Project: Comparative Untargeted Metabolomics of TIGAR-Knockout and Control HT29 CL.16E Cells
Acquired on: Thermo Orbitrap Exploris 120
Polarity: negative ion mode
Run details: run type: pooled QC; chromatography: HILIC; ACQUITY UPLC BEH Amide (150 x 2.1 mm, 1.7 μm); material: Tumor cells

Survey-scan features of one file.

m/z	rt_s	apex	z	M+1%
96.9763	443	6.5e5	-	-
121.0138	443	4.7e5	-	-
350.8598	443	4.7e5	-	-
185.9645	443	8.6e5	-	-
182.9589	443	5.2e5	-	-
71.0138	444	9.0e5	-	-
310.9021	444	8.3e5	-	-
286.9120	444	5.2e5	-	-
96.9696	445	3.3e6	-	-
370.8681	445	1.1e6	-	-
91.0400	445	2.0e6	-	-
250.9816	445	4.2e5	-	-
116.9286	445	2.2e6	-	-
256.9611	445	1.4e6	-	-
111.0088	445	5.0e5	-	-
78.9668	445	4.9e5	-	-
209.0455	445	4.6e5	-	-
292.8915	446	3.0e6	-	-
121.0138	446	4.9e5	-	-
96.9696	446	3.0e6	-	-
95.9802	446	2.1e6	-	-
71.0138	446	9.0e5	-	-
176.8952	447	6.3e5	-	-
78.9668	447	6.0e5	-	-
155.9470	447	1.3e6	-	-
132.9963	448	8.6e5	-	-
294.8881	448	4.8e5	-	-
174.9469	448	3.0e6	-	-
234.9214	448	5.7e5	-	-
95.9802	448	1.7e6	-	-
155.9469	448	1.3e6	-	-
173.9575	449	1.1e6	-	-
156.9442	449	9.4e5	-	-
313.9310	449	7.4e5	-	-
232.9247	450	4.9e6	-	-
155.9470	450	1.5e6	-	-
89.0428	450	5.9e5	-	-
182.9595	450	4.6e5	-	-
233.9243	450	8.4e5	-	-
77.9696	450	8.7e5	-	-
166.9837	450	8.5e5	-	-
355.9771	450	6.0e5	1	21
116.9286	450	1.9e6	-	-
178.9838	450	1.9e6	-	-
197.9939	450	5.4e5	-	-
78.9668	450	5.1e5	-	-
174.9548	451	8.5e5	-	-
121.0139	451	5.5e5	-	-
91.0401	451	1.8e6	-	-
112.9611	452	2.6e6	-	-
95.9802	452	2.0e6	-	-
320.0476	452	4.4e5	-	-
132.9963	452	8.2e5	-	-
398.1231	452	5.2e5	-	-
182.9593	452	5.1e5	-	-
194.9058	452	3.0e6	-	-
116.9596	452	9.0e5	-	-
182.9590	452	5.0e5	-	-
401.2400	453	1.8e6	-	-
514.3245	453	4.5e6	1	27
627.4086	453	2.7e6	-	-
154.9154	453	4.5e5	-	-
116.9596	454	1.3e6	-	-
89.0428	455	5.9e5	-	-
78.9669	455	4.7e5	-	-
112.9611	455	2.6e6	-	-
130.9312	455	5.4e5	-	-
123.9021	455	8.0e5	-	-
89.0244	456	2.2e6	-	-
120.0203	456	5.4e5	1	15
160.9494	456	9.5e5	-	-
154.9154	457	2.0e6	-	-
78.9668	457	4.5e5	-	-
123.9021	457	6.9e5	-	-
182.9590	457	4.7e5	-	-
72.9697	458	2.4e6	-	-
565.4167	458	7.6e5	-	-
452.3321	458	6.2e5	-	-
160.9494	458	1.1e6	-	-
172.9260	458	6.4e5	-	-
95.9857	459	3.9e6	-	-
154.9155	459	2.7e6	-	-
114.9582	459	8.5e5	-	-
116.9596	459	3.9e6	-	-
292.8277	459	2.9e6	1	4
72.9697	459	2.7e6	-	-
374.7726	459	2.3e6	1	4
430.7394	459	1.0e6	1	6
512.6853	459	7.1e5	-	-
270.8487	459	6.5e5	-	-
198.9052	459	4.7e5	-	-
336.8176	459	4.2e5	-	-
172.9579	459	2.2e6	1	3
139.9756	459	5.2e5	-	-
294.8850	459	5.1e5	-	-
156.9135	459	4.5e5	-	-
71.0138	459	9.1e5	-	-
160.9494	460	1.2e6	-	-
154.9474	460	3.4e6	-	-
451.3286	460	2.4e6	-	-
564.4131	460	2.2e6	-	-
183.9675	460	1.9e6	1	10
338.2451	460	1.9e6	1	21
677.4970	460	5.2e5	1	46
358.7986	460	5.3e5	-	-
154.9155	461	2.1e6	-	-
96.9696	461	1.2e6	-	-
94.9818	461	5.6e5	-	-
154.9474	461	4.1e6	-	-
112.9611	461	2.4e6	-	-
120.0203	461	4.9e5	-	-
95.9802	461	1.6e6	-	-
123.9021	461	7.8e5	-	-
121.0139	461	5.1e5	-	-
182.9694	461	4.7e5	-	-
182.9597	461	4.4e5	-	-
78.9590	462	1.3e6	-	-
120.0166	462	7.6e5	1	15
276.8537	462	5.9e5	-	-
78.9668	462	4.7e5	-	-
220.8872	462	1.8e6	-	-
182.9591	462	4.6e5	-	-
114.9363	462	4.3e5	-	-
96.9696	462	1.3e6	-	-
132.9963	462	7.7e5	-	-
204.9131	462	5.3e5	-	-
628.4122	463	8.9e5	-	-
740.4927	463	6.7e5	-	-
221.0307	463	2.4e6	-	-
71.0138	463	9.1e5	-	-
96.9696	463	1.3e6	-	-
91.0221	463	8.0e5	-	-
256.9611	463	6.5e5	-	-
196.9943	464	4.3e6	1	4
194.9058	464	1.8e6	-	-
95.9802	464	1.6e6	-	-
173.9575	464	6.5e5	1	18
292.8915	464	4.9e5	-	-
121.0295	464	4.5e5	-	-
398.1231	464	4.4e5	-	-
236.9528	464	4.2e5	-	-
112.9611	464	2.5e6	-	-
116.9286	464	1.2e6	-	-
326.8516	464	4.3e5	-	-
178.9837	464	1.4e6	-	-
260.8797	464	5.9e5	-	-
232.9247	465	2.1e6	-	-
140.9781	465	1.1e6	-	-
138.9415	465	9.5e5	-	-
228.9318	465	1.3e6	-	-
122.9676	465	3.0e6	-	-
272.8832	465	5.6e5	-	-
182.9589	465	4.7e5	-	-
204.9132	465	1.6e6	-	-
78.9669	465	4.8e5	-	-
178.9340	466	5.1e5	-	-
244.9058	467	1.6e6	-	-
310.8776	467	1.5e6	-	-
78.9668	467	4.7e5	-	-
112.9611	467	2.5e6	-	-
350.8693	467	1.6e6	-	-
121.0139	467	4.8e5	-	-
155.9469	467	4.5e5	-	-
114.9363	467	4.4e5	-	-
100.9856	468	1.5e6	-	-
182.9672	468	1.0e6	-	-
172.9579	468	3.5e6	-	-
91.0400	468	2.1e6	-	-
71.0138	468	9.8e5	-	-
224.9159	468	6.4e5	-	-
184.9679	469	9.3e5	-	-
125.8991	469	4.3e5	-	-
164.9549	469	3.3e6	-	-
184.9679	470	1.1e6	-	-
134.9731	471	1.3e6	-	-
304.9009	471	6.6e5	-	-
376.8643	472	5.4e5	-	-
164.9550	472	3.4e6	-	-
400.8844	472	5.3e5	-	-
264.9084	472	4.6e5	-	-
89.0244	472	2.5e6	-	-
184.9679	472	1.5e6	-	-
190.9550	473	2.3e6	-	-
194.8686	473	7.3e5	-	-
187.9553	473	2.1e6	-	-
370.8723	473	7.3e5	-	-
396.8606	473	5.9e5	-	-
166.9574	474	1.1e6	-	-
159.0095	474	9.3e5	-	-
253.9271	475	4.6e6	-	-
227.9478	475	3.9e6	-	-
465.8554	475	3.6e6	-	-
106.9863	475	1.9e6	-	-
252.9431	475	9.9e5	-	-
318.9149	475	8.6e5	-	-
343.8957	475	7.7e5	-	-
823.7408	475	7.1e5	-	-
358.9065	475	6.2e5	-	-
144.9673	475	5.9e5	-	-
677.7842	475	5.6e5	-	-
